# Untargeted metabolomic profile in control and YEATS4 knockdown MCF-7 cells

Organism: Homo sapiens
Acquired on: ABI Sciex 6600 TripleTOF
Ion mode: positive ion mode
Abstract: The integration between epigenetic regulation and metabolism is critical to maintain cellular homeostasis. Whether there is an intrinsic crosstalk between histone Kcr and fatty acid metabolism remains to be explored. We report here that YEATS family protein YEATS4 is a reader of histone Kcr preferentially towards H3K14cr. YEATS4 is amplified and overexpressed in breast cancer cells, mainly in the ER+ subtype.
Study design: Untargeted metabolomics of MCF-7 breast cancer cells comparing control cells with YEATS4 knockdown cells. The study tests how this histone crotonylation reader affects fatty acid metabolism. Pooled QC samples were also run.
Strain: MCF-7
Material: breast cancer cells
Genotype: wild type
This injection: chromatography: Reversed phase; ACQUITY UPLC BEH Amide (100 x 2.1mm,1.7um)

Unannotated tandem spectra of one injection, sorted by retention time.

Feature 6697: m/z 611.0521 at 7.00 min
98.008 = 5
100.070 = 5
127.035 = 5
157.006 = 5
166.950 = 5
168.072 = 5
180.093 = 5
199.066 = 5
204.098 = 11
221.105 = 5
222.096 = 11
222.926 = 5
254.229 = 5
305.013 = 11
351.016 = 11
355.077 = 22
356.079 = 22
369.022 = 16
405.980 = 11
448.979 = 100
473.491 = 11
482.117 = 11

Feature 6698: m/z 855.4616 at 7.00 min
68.006 = 2
70.069 = 4
112.974 = 2
188.931 = 2
220.219 = 2
222.281 = 2
223.958 = 2
228.224 = 2
238.750 = 2
258.999 = 2
274.244 = 2
277.119 = 2
306.081 = 2
308.086 = 2
346.041 = 2
368.188 = 2
369.014 = 2
397.653 = 2
410.993 = 4
413.310 = 2
430.027 = 2
855.456 = 100

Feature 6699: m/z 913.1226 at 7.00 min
138.038 = 3
160.906 = 3
164.942 = 3
179.829 = 3
189.039 = 3
204.152 = 3
236.212 = 3
266.728 = 3
282.080 = 3
296.877 = 3
308.106 = 3
308.928 = 3
321.729 = 3
334.390 = 3
427.007 = 100
509.090 = 7
589.063 = 72
612.055 = 7
671.073 = 14
750.077 = 7
751.062 = 26
855.460 = 18

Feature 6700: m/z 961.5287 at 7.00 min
104.022 = 1
118.966 = 1
140.948 = 1
163.947 = 1
269.042 = 1
270.989 = 1
279.807 = 1
313.052 = 1
318.157 = 1
343.013 = 1
422.137 = 1
427.010 = 2
456.302 = 1
458.685 = 1
461.519 = 1
506.183 = 1
513.221 = 1
530.570 = 1
531.567 = 1
589.070 = 3
751.089 = 2
961.525 = 100

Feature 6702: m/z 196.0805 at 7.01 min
54.072 = 10
63.942 = 10
70.068 = 51
74.060 = 10
96.085 = 20
98.097 = 100
104.036 = 10
108.046 = 10
109.067 = 10
113.859 = 9
120.947 = 9
121.143 = 9
124.095 = 9
128.153 = 9
129.056 = 9
132.058 = 9
133.926 = 9
134.907 = 9
136.072 = 10
138.079 = 9
150.091 = 10
192.087 = 10

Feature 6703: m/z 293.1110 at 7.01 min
60.048 = 5
74.062 = 15
86.062 = 14
88.042 = 13
102.062 = 4
104.073 = 4
114.059 = 18
132.067 = 100
160.065 = 58

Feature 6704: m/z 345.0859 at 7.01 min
72.081 = 5
83.036 = 4
84.046 = 7
97.024 = 4
98.987 = 4
112.043 = 31
129.106 = 4
132.069 = 7
136.064 = 100
147.117 = 5
148.063 = 28
160.064 = 5
164.068 = 5
174.082 = 7
176.063 = 24
190.078 = 19
202.083 = 7
218.066 = 5
219.107 = 17
229.091 = 12
230.077 = 43
247.102 = 68

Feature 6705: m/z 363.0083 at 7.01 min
59.061 = 3
84.048 = 3
112.041 = 8
119.042 = 3
127.091 = 3
130.090 = 5
136.065 = 100
136.934 = 3
148.065 = 7
174.082 = 3
175.085 = 3
176.061 = 7
177.069 = 5
185.064 = 3
190.074 = 5
191.076 = 8
194.075 = 3
209.110 = 5
219.109 = 8
230.077 = 17
247.102 = 40
248.082 = 7

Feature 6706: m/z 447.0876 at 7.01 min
112.053 = 100
324.075 = 5

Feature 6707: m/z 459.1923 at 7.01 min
72.064 = 15
102.057 = 59
104.111 = 15
112.055 = 100
112.910 = 15
114.092 = 15
123.120 = 15
126.117 = 15
129.109 = 15
130.053 = 30
134.056 = 15
135.052 = 15
148.061 = 74
152.003 = 15
154.975 = 15
155.089 = 30
183.074 = 30
241.099 = 30
259.106 = 59
312.125 = 30
415.264 = 30
441.270 = 30

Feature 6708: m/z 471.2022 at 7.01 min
81.034 = 32
102.056 = 64
110.067 = 32
123.059 = 64
130.055 = 48
147.081 = 64
189.095 = 48
208.074 = 32
209.087 = 32
225.097 = 100
227.111 = 64
238.080 = 32
239.087 = 32
244.045 = 32
245.116 = 32
255.108 = 48
256.097 = 32
267.033 = 32
273.124 = 48
291.137 = 48
382.092 = 32
453.152 = 48

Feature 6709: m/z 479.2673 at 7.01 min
126.060 = 1
144.065 = 1
175.124 = 4
186.081 = 1
204.094 = 2
232.152 = 2
258.165 = 5
259.151 = 11
276.175 = 45
307.130 = 1
315.194 = 1
359.220 = 4
364.168 = 1
461.247 = 1
479.267 = 100

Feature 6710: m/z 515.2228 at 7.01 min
180.095 = 100
276.170 = 10
404.076 = 3
479.261 = 25

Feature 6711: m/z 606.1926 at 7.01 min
144.070 = 8
180.095 = 32
186.087 = 8
202.079 = 12
204.098 = 20
249.117 = 8
298.152 = 12
322.057 = 8
332.171 = 12
333.081 = 12
355.104 = 8
378.026 = 8
385.186 = 12
403.201 = 100
443.987 = 8
450.013 = 8
459.065 = 12
477.140 = 27
531.156 = 8
544.115 = 12
570.097 = 8
588.102 = 66

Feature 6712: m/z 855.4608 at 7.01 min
44.039 = 2
76.096 = 2
98.061 = 2
113.088 = 2
125.997 = 2
192.179 = 2
221.858 = 2
240.042 = 2
243.804 = 2
262.032 = 2
262.733 = 2
270.159 = 2
271.181 = 2
271.920 = 2
309.103 = 2
312.130 = 2
403.195 = 6
477.140 = 4
588.088 = 4
606.120 = 8
606.293 = 4
855.464 = 100

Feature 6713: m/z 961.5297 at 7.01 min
44.033 = 2
45.946 = 2
55.905 = 2
56.918 = 2
65.042 = 2
148.123 = 2
162.169 = 2
191.159 = 2
204.096 = 2
208.158 = 2
238.811 = 2
247.104 = 2
312.927 = 2
343.088 = 2
348.860 = 2
394.889 = 2
406.201 = 2
427.696 = 2
429.701 = 2
772.434 = 3
855.460 = 12
961.521 = 100

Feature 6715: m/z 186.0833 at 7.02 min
41.040 = 20
43.019 = 20
44.049 = 20
53.041 = 20
55.058 = 20
56.054 = 20
60.043 = 40
68.052 = 40
69.044 = 20
80.052 = 40
81.036 = 40
82.041 = 40
84.048 = 80
86.100 = 40
96.045 = 100
98.061 = 60
99.047 = 40
109.031 = 40
126.060 = 40
127.007 = 40
138.059 = 60
144.076 = 60

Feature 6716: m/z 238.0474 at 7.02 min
55.015 = 11
58.999 = 11
60.050 = 11
73.029 = 21
74.007 = 11
88.042 = 32
89.026 = 21
102.988 = 70
105.002 = 42
108.048 = 32
114.003 = 21
121.001 = 100
125.072 = 42
126.061 = 42
132.014 = 53
136.064 = 21
138.010 = 21
155.869 = 21
156.016 = 21
174.029 = 32
184.003 = 21
202.029 = 21

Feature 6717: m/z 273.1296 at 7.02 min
47.959 = 21
48.947 = 21
53.083 = 21
60.058 = 25
70.067 = 100
76.028 = 25
84.082 = 25
98.040 = 25
114.060 = 25
116.077 = 75
125.987 = 25
140.035 = 25
148.116 = 25
152.072 = 25
158.061 = 50
164.057 = 25
165.093 = 25
175.070 = 21
196.124 = 75
208.062 = 25
210.100 = 50
261.132 = 25

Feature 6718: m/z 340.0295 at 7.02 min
44.938 = 4
56.051 = 7
95.064 = 4
97.031 = 7
113.036 = 7
123.056 = 14
130.053 = 11
131.048 = 14
136.064 = 18
153.069 = 7
154.079 = 7
155.084 = 26
156.091 = 24
157.094 = 14
175.022 = 7
181.065 = 26
182.069 = 100
183.083 = 11
188.088 = 7
256.099 = 11
257.110 = 41
262.954 = 7

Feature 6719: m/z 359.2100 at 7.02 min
70.065 = 100
84.080 = 40
97.034 = 40
109.068 = 20
129.104 = 40
130.090 = 40
131.053 = 20
136.065 = 20
147.117 = 80
148.076 = 20
154.044 = 20
156.113 = 20
157.089 = 20
162.007 = 20
164.076 = 20
182.069 = 60
188.902 = 40
244.177 = 100
254.177 = 40
329.035 = 40
341.136 = 40
342.113 = 40

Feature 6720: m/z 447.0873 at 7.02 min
97.031 = 4
112.055 = 100
324.073 = 6

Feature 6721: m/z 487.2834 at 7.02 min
70.067 = 2
97.028 = 1
112.055 = 21
123.111 = 1
129.103 = 2
140.021 = 2
168.015 = 2
197.040 = 1
229.125 = 2
237.142 = 3
243.045 = 2
294.169 = 2
324.065 = 2
326.196 = 5
343.221 = 2
381.202 = 2
386.030 = 2
398.247 = 2
416.249 = 12
469.259 = 2
470.249 = 4
487.284 = 100

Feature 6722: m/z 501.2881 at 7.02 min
72.017 = 5
76.946 = 5
100.075 = 11
106.018 = 5
129.107 = 22
144.930 = 5
175.124 = 5
203.105 = 5
204.092 = 5
216.099 = 5
237.142 = 16
240.140 = 11
275.918 = 11
326.191 = 16
368.212 = 11
386.226 = 16
416.232 = 11
452.234 = 11
457.265 = 16
484.264 = 11
487.287 = 100
501.287 = 31

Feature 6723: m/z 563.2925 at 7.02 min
102.053 = 4
131.056 = 4
138.061 = 7
163.065 = 4
168.074 = 4
185.097 = 4
204.096 = 15
218.968 = 4
222.104 = 19
241.095 = 4
258.118 = 4
270.797 = 4
299.182 = 4
305.192 = 11
316.145 = 4
333.968 = 4
360.132 = 4
371.174 = 4
373.147 = 7
384.146 = 4
545.273 = 11
563.285 = 100

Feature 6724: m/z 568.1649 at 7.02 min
130.051 = 4
136.042 = 5
177.039 = 91
211.075 = 9
231.050 = 25
235.030 = 7
243.050 = 20
245.065 = 11
271.032 = 8
288.071 = 4
306.088 = 20
318.072 = 5
346.075 = 6
421.100 = 100
475.119 = 24
532.137 = 3
550.144 = 53

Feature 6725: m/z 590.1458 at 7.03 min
145.063 = 2
177.039 = 16
231.052 = 5
233.063 = 2
243.065 = 2
251.077 = 2
271.032 = 3
278.084 = 2
288.071 = 2
306.091 = 3
317.040 = 3
421.100 = 19
427.001 = 9
428.006 = 9
443.081 = 7
461.096 = 23
475.116 = 5
515.100 = 3
550.147 = 11
568.202 = 3
572.128 = 32
590.148 = 100

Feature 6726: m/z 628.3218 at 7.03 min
67.920 = 9
101.062 = 9
133.072 = 9
149.036 = 9
168.037 = 9
169.101 = 9
204.096 = 18
226.123 = 9
232.797 = 9
235.095 = 9
265.742 = 9
297.165 = 37
332.160 = 18
427.004 = 18
460.215 = 18
461.102 = 28
465.974 = 18
572.128 = 57
590.144 = 100
590.291 = 18
610.088 = 18
628.314 = 93

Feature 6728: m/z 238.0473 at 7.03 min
58.997 = 28
73.030 = 28
74.007 = 55
74.997 = 28
76.023 = 28
84.082 = 28
85.012 = 28
86.009 = 42
86.994 = 69
99.011 = 28
102.987 = 89
114.001 = 69
120.999 = 100
126.056 = 28
131.023 = 28
132.019 = 69
132.997 = 42
138.005 = 55
148.994 = 28
156.014 = 28
174.023 = 42
184.014 = 42

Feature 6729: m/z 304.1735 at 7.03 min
60.058 = 13
70.067 = 27
83.061 = 17
84.043 = 21
86.099 = 13
99.011 = 8
102.055 = 17
112.090 = 8
116.075 = 26
123.061 = 17
129.016 = 8
130.058 = 8
142.048 = 8
154.070 = 8
156.074 = 17
158.096 = 17
173.103 = 8
175.124 = 100
184.079 = 21
185.045 = 8
227.115 = 8
304.171 = 17

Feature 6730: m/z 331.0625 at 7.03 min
56.968 = 51
70.069 = 38
96.012 = 25
98.987 = 79
109.995 = 25
123.061 = 38
124.014 = 25
128.010 = 25
137.042 = 25
138.030 = 38
151.057 = 25
156.002 = 25
157.099 = 25
165.034 = 25
170.018 = 25
181.075 = 82
183.055 = 51
207.052 = 63
225.072 = 51
251.039 = 100
269.056 = 63
287.068 = 51

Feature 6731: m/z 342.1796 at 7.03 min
70.067 = 6
97.031 = 100
113.037 = 4
245.118 = 4

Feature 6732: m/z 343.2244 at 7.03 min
70.067 = 8
72.082 = 100
97.030 = 25
98.037 = 12
175.124 = 4
343.223 = 3

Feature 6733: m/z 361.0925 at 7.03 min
70.065 = 29
72.084 = 29
84.043 = 19
97.030 = 19
98.035 = 19
100.023 = 10
119.035 = 19
123.059 = 19
130.090 = 38
136.073 = 29
152.038 = 48
167.049 = 73
195.080 = 29
205.071 = 19
212.048 = 19
221.065 = 19
251.075 = 19
254.132 = 19
278.084 = 48
279.066 = 29
295.194 = 19
296.095 = 100

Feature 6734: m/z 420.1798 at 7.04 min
71.081 = 5
85.107 = 11
89.907 = 5
97.030 = 16
104.111 = 100
109.080 = 5
123.058 = 11
129.107 = 5
136.068 = 11
152.034 = 5
158.951 = 5
167.051 = 5
179.048 = 5
187.077 = 5
227.075 = 5
233.060 = 5
235.064 = 5
240.271 = 5
245.080 = 5
251.070 = 11
258.120 = 92
420.175 = 11

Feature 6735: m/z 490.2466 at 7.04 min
74.064 = 4
112.087 = 2
184.081 = 3
185.085 = 2
201.089 = 3
223.128 = 4
231.112 = 2
241.132 = 3
264.045 = 4
265.053 = 4
273.130 = 12
322.160 = 3
329.206 = 2
357.199 = 7
360.078 = 2
361.079 = 3
375.211 = 12
379.092 = 3
428.204 = 3
446.217 = 4
472.235 = 4
490.248 = 100

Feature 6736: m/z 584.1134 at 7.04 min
97.031 = 100
227.073 = 5
274.980 = 14
292.994 = 10
307.046 = 10
405.026 = 53
490.242 = 6

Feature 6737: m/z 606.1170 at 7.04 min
97.028 = 28
168.072 = 11
169.106 = 11
186.081 = 17
202.077 = 23
204.096 = 11
227.073 = 11
235.099 = 11
274.975 = 23
292.994 = 11
298.147 = 11
307.048 = 11
332.168 = 11
403.195 = 100
405.023 = 46
427.004 = 11
442.972 = 11
443.972 = 17
459.058 = 17
477.140 = 54
531.097 = 11
588.111 = 83

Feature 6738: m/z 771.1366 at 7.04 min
112.052 = 20
186.042 = 7
202.081 = 7
205.103 = 7
209.887 = 7
222.941 = 7
286.813 = 7
324.073 = 100
345.035 = 7
346.044 = 7
398.261 = 7
403.198 = 7
426.978 = 7
428.001 = 7
430.032 = 7
442.978 = 7
447.090 = 39
449.992 = 7
588.091 = 13
606.137 = 13
606.275 = 13
648.114 = 13

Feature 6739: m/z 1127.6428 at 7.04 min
90.967 = 2
112.976 = 2
181.141 = 2
248.203 = 2
284.151 = 2
324.088 = 6
324.655 = 2
355.090 = 2
378.422 = 2
447.087 = 2
499.580 = 2
564.196 = 2
578.675 = 2
590.018 = 2
592.585 = 2
602.972 = 2
629.206 = 2
723.886 = 2
742.938 = 2
771.297 = 2
803.431 = 2
1127.641 = 100

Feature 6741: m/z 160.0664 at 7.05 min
44.050 = 15
44.959 = 15
53.025 = 15
54.013 = 15
55.057 = 35
55.905 = 15
56.049 = 15
59.000 = 15
60.083 = 15
61.012 = 18
62.972 = 15
65.086 = 15
66.041 = 15
69.904 = 18
70.997 = 18
79.055 = 18
80.049 = 35
86.009 = 35
88.020 = 18
100.080 = 100
114.044 = 53
132.164 = 18

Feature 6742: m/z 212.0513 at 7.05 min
41.929 = 4
43.030 = 11
44.050 = 100
45.035 = 7
69.034 = 4
79.992 = 4
81.029 = 4
86.078 = 4
87.056 = 7
89.061 = 7
90.055 = 41
95.040 = 4
97.998 = 7
104.989 = 7
108.080 = 7
110.064 = 4
114.069 = 51
115.051 = 4
122.997 = 27
123.982 = 66
124.109 = 4
132.082 = 7

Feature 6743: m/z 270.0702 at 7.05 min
69.070 = 25
70.067 = 100
72.082 = 25
75.946 = 25
84.043 = 25
86.100 = 25
87.043 = 25
93.047 = 25
95.064 = 25
99.888 = 25
122.994 = 25
123.986 = 25
135.048 = 25
136.064 = 50
139.034 = 25
149.893 = 25
150.076 = 25
152.074 = 25
165.117 = 25
169.059 = 25
178.081 = 25
210.123 = 50

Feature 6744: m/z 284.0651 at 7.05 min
43.019 = 25
60.047 = 50
70.064 = 25
76.941 = 25
83.050 = 25
84.052 = 25
86.095 = 25
98.061 = 100
100.022 = 25
105.969 = 25
107.052 = 25
112.053 = 50
126.057 = 75
136.067 = 100
150.062 = 75
194.046 = 50
199.074 = 50
206.028 = 50
210.097 = 50
211.069 = 50
228.103 = 50
239.148 = 50

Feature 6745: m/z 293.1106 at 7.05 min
60.045 = 4
74.062 = 6
86.065 = 10
88.042 = 22
102.056 = 5
114.059 = 19
132.069 = 100
160.067 = 39

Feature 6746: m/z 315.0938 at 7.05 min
60.046 = 4
66.031 = 4
70.067 = 12
72.084 = 4
75.057 = 4
80.047 = 4
84.049 = 4
96.047 = 5
97.030 = 39
110.021 = 7
124.040 = 5
132.067 = 11
137.112 = 7
138.058 = 11
154.023 = 5
160.067 = 29
182.047 = 100
211.078 = 5
225.091 = 5
239.070 = 11
256.081 = 5
257.090 = 54

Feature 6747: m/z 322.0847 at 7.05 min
84.047 = 12
107.065 = 4
109.077 = 9
110.049 = 4
113.037 = 5
130.055 = 8
131.052 = 4
135.059 = 4
148.065 = 4
153.072 = 7
154.081 = 5
155.087 = 100
156.093 = 8
181.066 = 88
182.075 = 5
185.043 = 4
239.107 = 4
256.104 = 22
257.114 = 4
315.097 = 17

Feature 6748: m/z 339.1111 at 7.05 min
109.079 = 6
131.050 = 7
153.072 = 8
154.077 = 4
155.087 = 58
156.093 = 6
181.068 = 100
182.077 = 9
185.042 = 3
239.103 = 3
256.104 = 26
257.112 = 5

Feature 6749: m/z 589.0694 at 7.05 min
72.084 = 6
155.085 = 7
181.064 = 21
200.940 = 6
249.055 = 4
256.108 = 6
258.154 = 6
276.163 = 6
286.147 = 4
296.964 = 4
314.144 = 10
314.972 = 6
329.028 = 4
347.044 = 4
375.238 = 7
427.010 = 100
443.200 = 4

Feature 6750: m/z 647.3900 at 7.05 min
53.072 = 3
95.858 = 3
129.114 = 7
155.196 = 3
177.034 = 3
186.081 = 7
219.128 = 3
229.130 = 3
244.180 = 7
251.166 = 3
258.166 = 3
279.121 = 3
286.159 = 3
305.059 = 3
314.154 = 7
324.068 = 7
329.237 = 17
427.007 = 23
443.970 = 7
444.302 = 52
589.309 = 34
647.389 = 100

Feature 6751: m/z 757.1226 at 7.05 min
97.027 = 8
116.905 = 4
136.070 = 8
157.136 = 4
232.103 = 8
250.107 = 11
337.169 = 4
339.086 = 4
348.081 = 34
394.138 = 4
410.040 = 15
428.059 = 15
431.328 = 4
443.931 = 4
444.305 = 15
448.003 = 4
506.063 = 8
508.029 = 15
604.050 = 39
622.046 = 19
647.378 = 15
757.130 = 100

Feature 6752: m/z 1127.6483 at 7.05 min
159.907 = 2
184.152 = 1
189.111 = 1
191.060 = 1
265.099 = 1
348.086 = 1
380.226 = 1
406.827 = 1
410.037 = 1
428.054 = 1
453.254 = 1
508.022 = 1
546.991 = 1
548.889 = 1
604.053 = 1
622.032 = 1
639.226 = 1
676.969 = 1
757.118 = 4
980.572 = 2
1119.197 = 2
1127.652 = 100

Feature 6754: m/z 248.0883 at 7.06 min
45.035 = 18
57.034 = 37
57.994 = 18
67.054 = 18
69.036 = 18
70.067 = 18
72.083 = 91
73.032 = 37
74.067 = 18
81.035 = 18
82.066 = 18
84.047 = 91
94.042 = 18
97.034 = 37
98.989 = 37
101.029 = 55
130.053 = 55
136.065 = 91
137.072 = 73
138.061 = 100
149.075 = 37
150.067 = 37

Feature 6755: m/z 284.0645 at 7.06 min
43.018 = 21
46.066 = 11
56.053 = 11
68.051 = 11
71.016 = 11
80.055 = 11
81.040 = 11
84.051 = 21
86.062 = 11
96.045 = 21
97.027 = 11
98.062 = 32
98.985 = 11
105.003 = 11
108.048 = 53
110.076 = 53
126.058 = 100
136.067 = 53
138.063 = 21
146.035 = 21
168.066 = 32
206.030 = 53

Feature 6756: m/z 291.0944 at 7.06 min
43.019 = 4
70.031 = 12
74.025 = 20
88.041 = 100
102.059 = 4
116.038 = 15
130.051 = 17
134.052 = 16
141.070 = 4
151.052 = 4

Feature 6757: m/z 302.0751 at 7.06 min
56.051 = 7
70.067 = 7
71.086 = 7
80.054 = 7
81.040 = 7
84.044 = 41
96.047 = 11
98.065 = 21
108.046 = 46
109.030 = 15
116.039 = 7
124.040 = 7
126.057 = 100
127.043 = 7
138.058 = 55
140.998 = 15
144.066 = 24
150.055 = 23
168.072 = 39
186.083 = 11
206.030 = 90
248.042 = 24

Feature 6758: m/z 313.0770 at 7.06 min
42.021 = 50
70.067 = 50
84.083 = 50
91.057 = 100
95.062 = 50
98.065 = 50
101.018 = 50
108.052 = 50
112.989 = 50
114.056 = 50
122.022 = 50
126.061 = 100
136.064 = 50
137.039 = 50
138.104 = 50
144.070 = 50
150.060 = 50
152.036 = 50
156.030 = 100
168.079 = 50
198.038 = 100
239.757 = 100

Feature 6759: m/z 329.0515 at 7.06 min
60.047 = 5
69.069 = 5
70.065 = 22
74.993 = 5
84.033 = 5
94.003 = 5
98.986 = 100
100.061 = 5
101.007 = 5
111.044 = 11
112.096 = 5
113.072 = 5
115.091 = 5
116.073 = 11
118.909 = 5
120.865 = 5
123.059 = 5
195.087 = 11
197.116 = 22
210.088 = 11
232.152 = 11
270.120 = 11

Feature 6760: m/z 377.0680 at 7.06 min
52.974 = 33
66.047 = 33
70.071 = 33
84.082 = 67
129.109 = 33
136.060 = 33
139.982 = 33
147.119 = 33
153.095 = 33
157.040 = 33
165.117 = 33
175.119 = 67
183.024 = 33
185.032 = 33
197.108 = 33
200.148 = 33
201.048 = 67
212.102 = 33
216.023 = 33
227.043 = 33
257.067 = 100
312.055 = 67

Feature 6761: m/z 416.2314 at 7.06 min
65.940 = 6
70.067 = 31
71.088 = 6
84.082 = 9
101.062 = 6
103.051 = 9
115.094 = 6
129.106 = 24
130.095 = 9
147.115 = 17
155.089 = 6
173.094 = 6
185.097 = 16
186.133 = 12
197.064 = 6
204.138 = 30
209.096 = 6
213.096 = 12
252.109 = 9
301.203 = 100
399.193 = 9
416.232 = 31
